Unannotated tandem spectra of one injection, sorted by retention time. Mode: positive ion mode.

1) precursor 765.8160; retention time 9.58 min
Ion m/z: 68.043 120.967 164.009 184.072 185.075 186.079 203.187 226.956 288.137 289.142 293.067 308.294 327.379 341.297 347.303 350.199 437.289 445.043 480.463 480.512 481.514 481.819 485.373 494.573 494.657 496.567 512.553 563.510 605.543 625.521 626.517 627.534 629.551 709.506 723.481 762.596
RA: 59 45 244 1000 173 42 48 46 42 41 42 41 52 40 42 39 45 42 51 737 70 51 43 58 39 57 48 42 39 54 58 83 42 47 47 42

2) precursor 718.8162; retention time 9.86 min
Ion m/z: 99.082 104.103 105.072 117.117 133.083 139.151 177.111 184.074 185.076 185.106 193.010 279.157 296.160 306.289 310.915 315.188 340.291 360.086 397.183 431.355 453.226 453.475 522.581 530.944 536.583 538.620 577.532 578.513 579.531 580.540 605.546 606.561 619.396 714.776 716.735 718.821
RA: 88 85 115 98 69 83 78 1000 174 78 89 103 76 83 72 89 139 97 82 76 89 72 73 70 83 73 78 76 97 148 197 113 72 83 76 237

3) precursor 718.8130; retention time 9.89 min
Ion m/z: 168.094 175.216 182.052 183.099 183.204 184.071 185.070 186.078 264.268 265.252 270.967 282.273 282.313 284.901 286.305 309.227 319.266 324.985 339.298 348.257 407.314 430.335 431.350 444.155 445.824 449.356 575.493 577.541 578.540 578.674 579.533 605.546 622.475 625.518 712.867 718.814
RA: 96 113 109 96 107 1000 217 100 191 122 98 113 126 107 122 113 100 137 187 104 113 100 104 128 128 100 146 174 139 133 252 150 113 100 122 448

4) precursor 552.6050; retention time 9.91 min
Ion m/z: 71.000 111.125 133.085 140.067 146.017 195.125 197.077 211.253 226.251 253.111 254.282 255.289 256.300 259.172 269.082 274.878 275.056 282.317 283.322 296.104 296.323 300.323 338.371 387.188 464.518 465.517 487.228 492.102 493.548 494.564 522.552 534.525 549.612 550.557 550.625 550.701
RA: 98 115 100 104 117 94 130 94 224 202 1000 98 100 98 108 98 92 634 143 104 179 94 98 119 228 100 98 117 109 236 108 96 102 202 587 104

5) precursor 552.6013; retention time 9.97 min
Ion m/z: 101.122 124.084 128.952 144.072 149.135 183.090 187.006 190.164 201.069 217.084 219.089 226.248 240.267 254.283 255.224 255.284 256.980 268.306 270.279 270.325 274.254 282.315 283.322 286.309 287.297 300.297 437.172 464.515 465.526 492.546 494.564 497.538 506.544 510.558 550.430 550.621
RA: 128 141 141 163 131 151 148 138 136 148 133 180 138 1000 128 183 156 141 146 133 131 766 252 138 136 178 131 299 244 336 235 128 136 133 143 909

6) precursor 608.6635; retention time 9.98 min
Ion m/z: 96.089 101.062 102.134 111.894 125.075 126.079 158.964 162.046 182.121 198.860 209.111 223.159 229.270 231.963 254.286 264.267 268.305 270.309 271.316 280.908 282.313 283.304 283.323 296.334 301.149 310.345 388.247 406.292 413.257 417.738 424.481 454.493 492.547 520.580 563.311 591.610
RA: 137 130 107 171 117 109 130 120 128 113 113 113 126 135 113 139 197 113 109 113 1000 128 365 139 117 117 115 113 132 128 113 120 107 184 130 120

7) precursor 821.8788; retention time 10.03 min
Ion m/z: 148.986 164.012 184.073 185.068 192.003 217.100 232.139 273.210 283.262 284.126 285.831 286.197 286.308 288.195 289.124 314.337 327.203 338.880 350.169 421.148 494.573 495.578 496.568 510.565 524.658 533.244 536.575 536.644 537.581 538.575 671.587 756.564 760.577 765.570 818.659 819.652
RA: 97 125 372 82 74 73 74 95 94 86 74 86 74 80 103 85 77 73 86 86 74 129 104 92 80 83 1000 82 306 117 85 79 76 101 89 174

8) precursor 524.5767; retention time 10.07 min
Ion m/z: 100.074 149.896 175.036 182.185 193.010 197.189 207.028 226.252 230.248 238.243 240.269 243.283 245.059 254.284 255.283 256.269 268.296 272.295 279.134 282.312 283.315 284.318 285.264 286.313 312.316 313.015 387.256 478.046 478.523 492.549 506.576 507.577 521.583 522.596 522.665 524.575
RA: 139 152 118 141 129 141 158 240 116 131 203 127 118 200 215 173 120 194 160 354 243 118 127 146 133 124 120 116 192 203 194 135 314 1000 179 886

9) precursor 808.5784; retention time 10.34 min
Ion m/z: 146.978 174.144 184.071 185.078 207.997 227.070 309.111 323.305 339.291 345.191 359.288 363.286 368.350 391.249 400.325 494.550 506.531 507.359 510.548 511.577 523.603 536.594 558.552 569.589 591.195 602.003 626.529 626.611 627.519 721.494 725.922 749.515 757.546 769.482 806.496 808.579
RA: 118 121 1000 121 214 146 128 114 130 109 176 107 116 125 132 114 118 116 241 116 118 141 107 123 111 141 114 160 114 107 118 148 123 160 111 135

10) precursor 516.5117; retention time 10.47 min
Ion m/z: 111.095 132.100 133.069 133.098 135.002 135.115 139.013 151.079 162.050 175.035 176.060 187.113 195.095 208.099 243.943 245.071 254.077 255.121 271.193 283.316 298.246 301.134 315.199 317.305 323.200 355.255 399.945 411.266 432.309 469.324 473.233 475.441 482.270 509.279 514.393 514.535
RA: 945 603 740 712 589 575 548 726 562 548 891 603 876 726 657 1000 630 891 945 616 603 603 603 699 644 712 616 685 644 657 726 726 589 562 891 616

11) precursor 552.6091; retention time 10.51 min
Ion m/z: 110.072 126.127 139.128 139.145 158.192 176.069 218.198 224.998 226.253 228.244 231.109 237.168 254.283 255.283 256.260 268.299 269.322 280.296 281.144 282.315 283.319 284.295 296.330 298.354 353.060 454.493 464.521 482.524 492.544 493.550 499.540 506.565 510.565 520.579 534.551 550.633
RA: 81 76 71 83 81 83 71 80 114 78 86 78 852 303 87 214 76 77 81 1000 198 80 125 87 84 72 220 110 173 73 73 88 109 175 84 695

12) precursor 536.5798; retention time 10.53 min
Ion m/z: 95.084 207.243 215.257 226.261 238.256 240.273 254.285 255.289 256.264 261.229 264.269 268.298 269.305 282.318 284.293 285.299 286.309 321.791 330.178 359.793 370.217 386.291 460.510 471.382 482.531 492.558 493.556 494.527 501.765 506.581 520.545 520.587 520.703 521.656 534.589 536.579
RA: 30 26 23 32 23 28 164 49 61 23 33 24 24 259 64 47 44 25 25 24 24 28 24 23 38 114 38 53 25 23 41 39 29 29 34 1000

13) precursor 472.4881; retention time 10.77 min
Ion m/z: 46.069 124.086 125.080 134.997 141.161 144.114 158.957 163.000 190.988 197.116 212.981 215.101 219.055 227.916 228.108 283.019 287.174 288.199 303.148 335.253 344.333 353.167 354.225 355.299 376.414 387.892 389.138 392.270 429.264 430.286 433.119 463.939 465.451 467.147 470.470 472.485
RA: 75 60 60 60 46 43 45 67 62 55 43 45 44 55 57 64 41 60 45 41 41 51 42 44 56 44 46 65 41 46 54 44 46 47 55 1000

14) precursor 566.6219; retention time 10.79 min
Ion m/z: 96.055 102.128 124.086 155.017 184.974 211.210 243.123 243.285 254.282 264.268 268.301 269.318 282.277 282.313 283.283 283.323 284.292 285.301 300.290 301.297 308.201 361.263 381.153 411.431 436.489 464.523 478.535 492.546 510.565 511.559 520.570 532.556 564.296 564.516 564.613 566.623
RA: 184 153 138 192 136 155 146 143 160 260 252 143 175 1000 143 184 250 214 808 410 158 165 155 138 146 194 192 182 299 182 415 184 148 184 289 184

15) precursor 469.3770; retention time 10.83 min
Ion m/z: 109.070 125.079 132.990 138.902 140.076 151.021 158.962 161.134 167.139 177.169 184.887 190.044 190.969 198.219 211.169 213.123 226.253 228.233 239.062 253.057 254.286 258.276 273.068 275.115 314.337 315.208 317.170 331.224 339.311 365.152 368.965 369.270 399.197 465.381 466.529 467.534
RA: 686 779 768 663 674 616 523 546 640 1000 570 674 616 570 814 779 604 628 546 546 558 756 535 628 535 686 523 628 663 604 535 640 523 593 872 896

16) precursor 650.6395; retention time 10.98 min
Ion m/z: 110.095 162.994 175.158 176.061 201.120 209.128 211.199 216.069 227.249 245.107 250.215 252.266 253.265 264.266 265.037 265.270 282.021 282.276 282.311 282.352 283.278 284.292 292.293 294.310 310.335 319.002 325.360 335.385 353.098 421.374 520.582 522.575 583.539 601.621 634.671 648.765
RA: 84 66 67 81 79 111 77 76 68 72 85 250 72 1000 107 563 71 299 139 72 95 170 77 64 72 68 89 67 67 85 84 75 73 76 67 111

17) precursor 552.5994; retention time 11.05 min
Ion m/z: 133.093 153.138 213.113 226.247 227.251 248.774 253.071 253.217 253.274 254.281 255.156 255.288 256.298 266.277 268.295 271.319 282.311 283.318 284.286 286.304 310.301 340.357 357.229 371.134 438.264 464.518 466.510 482.517 492.543 496.547 506.556 520.580 521.567 534.554 550.621 552.603
RA: 62 72 70 248 103 74 63 63 75 814 61 149 60 120 140 96 1000 131 63 61 97 70 68 64 61 172 98 72 115 74 74 83 62 67 344 207

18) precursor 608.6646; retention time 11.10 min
Ion m/z: 102.069 133.083 134.025 139.049 145.826 151.148 234.993 240.264 254.278 270.308 272.292 282.312 283.318 296.320 319.258 324.310 338.371 352.392 376.855 437.167 478.540 482.524 483.525 492.546 494.527 495.521 520.581 521.577 521.585 538.594 545.228 551.857 577.614 606.487 606.639 608.661
RA: 71 73 97 69 70 70 76 93 121 74 69 1000 105 76 67 74 80 68 80 71 87 110 90 75 143 124 201 162 153 70 88 67 80 70 76 256

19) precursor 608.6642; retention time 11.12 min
Ion m/z: 146.998 148.981 170.195 185.151 217.105 229.074 254.280 264.267 268.298 269.992 273.149 280.301 282.314 283.317 296.327 314.354 324.354 328.360 343.188 373.202 408.446 478.542 482.530 484.527 492.541 494.534 494.550 494.566 510.560 520.579 521.577 521.607 522.635 538.593 606.642 608.664
RA: 52 55 61 53 50 53 76 48 144 55 61 53 1000 274 72 54 102 53 56 55 53 60 61 50 101 80 52 82 93 294 79 94 52 58 54 109

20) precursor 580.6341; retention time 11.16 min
Ion m/z: 75.095 149.131 175.016 193.844 223.097 240.266 254.281 255.284 256.260 258.280 268.295 282.314 283.318 285.185 285.299 286.308 296.331 311.036 315.010 325.353 405.300 419.232 454.494 464.517 484.484 492.546 493.556 494.566 510.563 520.575 524.589 525.591 525.659 578.586 578.653 580.631
RA: 114 118 108 120 103 173 1000 390 116 110 103 915 283 114 137 150 222 118 125 114 152 108 106 228 105 291 392 125 163 116 167 116 106 171 287 217

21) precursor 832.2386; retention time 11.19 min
Ion m/z: 127.088 147.068 158.964 162.047 184.076 221.104 225.047 239.091 240.089 266.843 281.018 281.052 299.061 300.061 337.107 355.069 356.068 356.855 356.941 358.066 360.012 369.125 373.142 415.037 417.035 418.996 429.090 431.089 459.325 459.368 489.056 503.105 505.119 506.105 649.522 774.520
RA: 122 299 107 109 105 105 179 311 169 113 171 214 281 142 103 1000 216 136 122 153 107 103 128 184 117 109 204 144 126 105 113 107 111 109 132 118

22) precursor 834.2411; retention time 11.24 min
Ion m/z: 120.966 122.037 182.033 184.069 221.084 222.084 239.093 241.092 277.011 281.051 283.042 283.118 284.039 299.059 300.056 301.061 338.971 355.068 356.070 357.068 358.069 359.020 370.123 373.090 374.071 400.982 417.036 428.205 429.090 430.087 431.093 432.093 464.478 503.112 522.597 577.120
RA: 127 129 127 211 305 139 406 178 127 162 180 139 184 334 174 234 125 1000 271 266 137 248 156 125 188 184 158 129 289 178 201 160 123 152 152 123

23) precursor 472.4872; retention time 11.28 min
Ion m/z: 124.088 125.095 133.023 135.004 148.984 162.055 169.070 175.075 176.062 201.962 218.082 221.007 231.102 259.274 269.037 277.111 278.957 286.310 288.165 290.179 290.264 301.140 330.238 331.978 342.174 345.240 373.185 384.237 390.378 414.282 427.319 429.251 429.375 458.066 470.413 472.485
RA: 46 47 57 39 53 70 38 36 56 42 55 42 38 34 55 80 47 49 48 35 50 46 36 51 33 49 53 40 36 36 53 48 40 36 49 1000

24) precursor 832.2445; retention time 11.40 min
Ion m/z: 146.985 184.073 184.092 185.080 219.117 221.085 222.082 230.158 239.091 281.052 285.010 299.062 300.062 302.054 313.110 355.068 356.072 357.069 358.065 359.029 375.078 415.035 429.099 430.089 439.019 475.000 477.034 503.107 504.108 505.103 510.558 552.601 577.114 577.166 772.506 829.732
RA: 109 149 103 103 111 225 107 128 395 130 132 626 155 166 181 1000 170 290 198 158 105 193 233 282 105 111 122 223 120 137 126 109 107 212 105 113

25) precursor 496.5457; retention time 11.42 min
Ion m/z: 106.951 123.081 125.136 127.037 137.138 149.014 162.048 193.164 197.080 212.179 238.257 240.262 242.290 245.240 254.299 255.296 258.281 268.303 273.139 282.317 294.937 310.348 320.875 325.147 363.159 365.660 383.993 422.476 426.461 449.274 478.501 478.532 479.550 492.068 494.566 496.549
RA: 51 51 53 58 62 54 47 63 60 51 54 49 57 54 59 46 95 78 47 49 62 48 50 63 47 46 48 65 52 55 46 77 52 53 1000 748

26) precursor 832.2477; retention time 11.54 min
Ion m/z: 116.087 134.071 149.048 158.968 162.051 164.005 167.056 184.072 221.084 222.086 223.064 225.037 233.081 239.094 240.092 272.211 281.046 296.113 297.108 299.061 300.064 313.121 326.960 355.070 355.107 356.071 357.069 358.068 359.030 373.083 416.039 418.994 423.238 429.087 489.096 578.130
RA: 147 107 117 100 124 135 177 121 191 91 102 95 135 235 107 93 105 96 151 266 235 110 96 1000 103 159 203 233 175 124 103 100 102 105 119 98

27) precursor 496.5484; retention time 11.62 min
Ion m/z: 109.083 111.113 123.114 158.966 168.108 185.985 214.127 216.923 226.222 226.261 226.949 227.051 227.261 230.083 240.298 243.254 254.288 255.297 257.145 258.275 268.299 271.286 303.132 348.853 379.032 442.455 442.864 461.427 464.524 476.519 478.532 492.855 494.308 494.383 494.569 496.548
RA: 104 133 141 159 104 109 99 102 148 142 91 109 104 126 99 122 150 93 91 212 133 115 100 99 99 111 139 93 142 100 122 122 135 100 1000 819

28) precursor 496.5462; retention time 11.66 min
Ion m/z: 118.087 120.004 165.924 176.076 177.011 178.979 180.148 183.028 195.124 226.251 228.234 228.256 237.260 244.266 252.964 254.280 255.288 268.296 268.328 272.306 282.317 298.302 310.310 409.363 438.403 442.132 454.506 464.527 475.239 478.495 478.550 489.656 494.566 494.661 495.036 496.543
RA: 79 88 105 79 85 80 138 97 77 80 97 79 86 86 79 274 94 124 111 94 173 82 89 77 76 109 85 100 76 74 148 99 1000 77 89 751

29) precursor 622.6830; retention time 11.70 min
Ion m/z: 66.011 124.084 135.120 198.024 198.231 216.928 218.923 222.864 251.092 254.283 255.290 256.294 264.903 269.253 270.317 282.313 283.319 296.331 309.176 333.186 334.889 371.165 380.420 381.379 492.556 493.554 510.556 520.581 522.597 523.607 543.350 566.618 606.663 607.658 619.604 620.605
RA: 116 110 124 114 114 116 128 103 99 523 93 122 155 114 109 1000 161 165 91 109 103 147 112 112 157 279 103 269 114 141 93 95 126 103 97 95

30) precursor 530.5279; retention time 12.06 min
Ion m/z: 120.981 121.062 135.005 141.097 148.982 176.065 193.016 251.165 255.289 259.275 261.119 268.295 273.974 277.032 283.317 294.241 294.926 329.235 334.348 381.197 403.172 420.436 433.232 446.447 454.501 483.241 483.547 485.393 487.262 494.200 522.599 523.600 524.611 525.571 527.585 528.557
RA: 110 119 98 145 125 92 119 87 94 87 100 83 116 114 92 87 85 89 92 91 98 85 92 85 102 112 92 98 91 119 1000 520 279 106 100 418

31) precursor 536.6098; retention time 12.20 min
Ion m/z: 121.097 158.964 162.994 176.067 182.965 207.021 218.916 233.756 235.092 240.270 254.283 255.289 258.285 264.274 265.148 268.295 270.316 273.091 282.313 282.984 283.319 286.312 338.385 343.222 369.736 464.507 482.524 492.553 493.557 505.570 520.572 521.581 533.316 534.555 534.605 536.610
RA: 31 35 34 34 30 29 46 33 33 85 398 46 31 31 31 41 49 32 253 44 60 50 30 30 31 46 39 113 43 30 97 57 30 38 34 1000

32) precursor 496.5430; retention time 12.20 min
Ion m/z: 111.114 127.151 158.960 165.161 170.188 171.013 176.064 198.224 213.108 226.253 226.950 230.090 245.018 254.283 258.276 265.186 268.296 270.273 282.316 294.928 298.009 302.109 358.043 359.300 408.449 409.444 415.358 439.279 454.493 464.526 478.538 479.557 480.541 488.017 494.562 496.542
RA: 104 97 167 120 108 102 161 123 97 116 93 95 129 304 106 116 106 102 154 120 123 97 150 110 152 114 106 108 104 120 163 142 118 123 563 1000

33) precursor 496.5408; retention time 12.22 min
Ion m/z: 90.978 120.989 158.968 176.067 183.034 184.970 187.036 195.208 198.222 219.025 226.250 229.096 240.270 241.039 245.108 255.275 258.279 268.932 269.101 269.306 272.289 276.873 282.317 295.239 338.382 366.407 372.163 399.049 406.237 408.447 464.515 478.534 479.526 492.224 494.563 496.543
RA: 143 121 130 114 189 121 138 99 141 99 218 112 101 99 121 125 125 149 114 123 253 171 220 145 99 119 114 105 105 255 108 319 103 108 517 1000

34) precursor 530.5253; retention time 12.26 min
Ion m/z: 135.001 150.019 151.107 158.963 162.047 166.102 175.069 177.020 178.096 189.015 192.110 198.855 218.940 231.134 250.169 253.130 277.209 292.224 313.010 316.300 317.155 321.208 329.151 351.226 357.231 365.111 393.218 415.257 441.343 483.203 485.347 485.434 510.148 526.635 528.542 530.521
RA: 66 67 59 55 62 94 55 71 44 72 55 74 55 54 45 84 70 68 63 66 57 54 55 56 48 57 54 83 54 49 48 65 54 51 94 1000

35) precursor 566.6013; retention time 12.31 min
Ion m/z: 124.121 140.081 158.965 167.101 169.055 176.068 184.979 190.036 226.956 242.254 243.289 254.284 268.303 282.280 282.314 283.281 284.294 285.302 286.314 300.294 301.285 301.327 310.311 312.323 315.185 328.315 329.314 377.236 479.533 508.548 509.545 510.557 520.189 520.582 564.386 564.624
RA: 136 132 320 140 132 130 130 122 169 126 136 144 124 305 1000 223 142 130 136 449 113 122 161 173 122 126 151 134 151 223 120 219 118 122 124 165

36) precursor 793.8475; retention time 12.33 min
Ion m/z: 131.072 136.062 136.082 147.184 164.010 166.080 184.072 225.038 265.178 281.243 282.247 282.317 282.731 283.190 285.215 286.317 287.147 288.196 289.229 311.069 315.079 324.892 336.411 392.739 432.996 482.537 494.562 508.172 508.352 508.486 508.545 509.551 510.554 511.558 512.326 512.389
RA: 59 56 60 59 58 54 53 60 54 56 56 70 87 70 83 56 72 127 74 56 57 61 73 77 53 59 54 71 71 61 1000 375 90 60 56 70

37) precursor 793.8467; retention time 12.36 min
Ion m/z: 125.139 164.014 184.070 185.073 216.920 218.925 266.301 272.048 279.202 281.095 285.222 287.170 288.190 291.236 294.963 313.943 357.145 357.276 386.933 393.025 415.209 487.118 495.347 508.542 509.545 509.623 510.538 511.568 513.069 521.081 522.593 591.521 674.588 791.518 791.673 791.871
RA: 55 47 100 68 64 49 48 57 64 65 73 51 76 58 48 50 51 50 48 56 69 47 68 1000 354 64 59 49 49 60 49 48 50 50 50 46

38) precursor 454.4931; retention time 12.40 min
Ion m/z: 69.925 101.056 135.003 137.129 145.903 148.115 163.146 177.117 177.154 198.221 202.220 210.221 212.272 226.246 227.254 230.243 231.249 240.273 242.246 254.281 257.110 258.276 258.306 259.275 282.312 286.308 297.067 308.998 322.279 333.204 340.317 385.259 436.481 437.488 452.498 454.493
RA: 35 40 41 36 43 38 37 36 36 41 44 56 38 94 75 76 41 39 34 284 39 79 42 67 91 57 40 43 36 34 38 40 165 75 42 1000

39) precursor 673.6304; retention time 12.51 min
Ion m/z: 95.067 118.082 124.088 125.030 125.088 147.087 165.099 166.095 166.123 166.143 167.102 168.106 176.069 193.153 208.933 237.187 264.895 289.096 310.164 313.322 316.982 324.368 340.095 343.236 350.280 363.278 373.230 379.179 393.048 396.452 405.307 416.257 441.263 481.216 508.547 657.662
RA: 66 95 209 119 81 119 71 1000 101 74 92 79 87 104 95 70 74 81 96 73 74 81 68 92 70 71 85 70 74 114 71 68 87 96 114 73

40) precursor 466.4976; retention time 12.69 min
Ion m/z: 95.085 122.995 135.006 155.089 159.038 191.068 198.167 239.054 256.256 265.152 268.285 271.066 273.148 275.089 284.757 287.174 296.341 325.230 335.293 337.152 377.306 384.245 385.415 394.455 404.346 406.003 406.163 407.209 408.225 419.283 422.480 423.363 429.092 455.251 464.520 466.498
RA: 208 131 365 167 141 173 176 131 147 276 167 128 163 231 244 119 215 112 176 151 163 141 131 144 115 141 144 167 189 221 115 131 112 196 173 1000

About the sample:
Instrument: maXis
Run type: blank
Title: WinCF pH Experiments
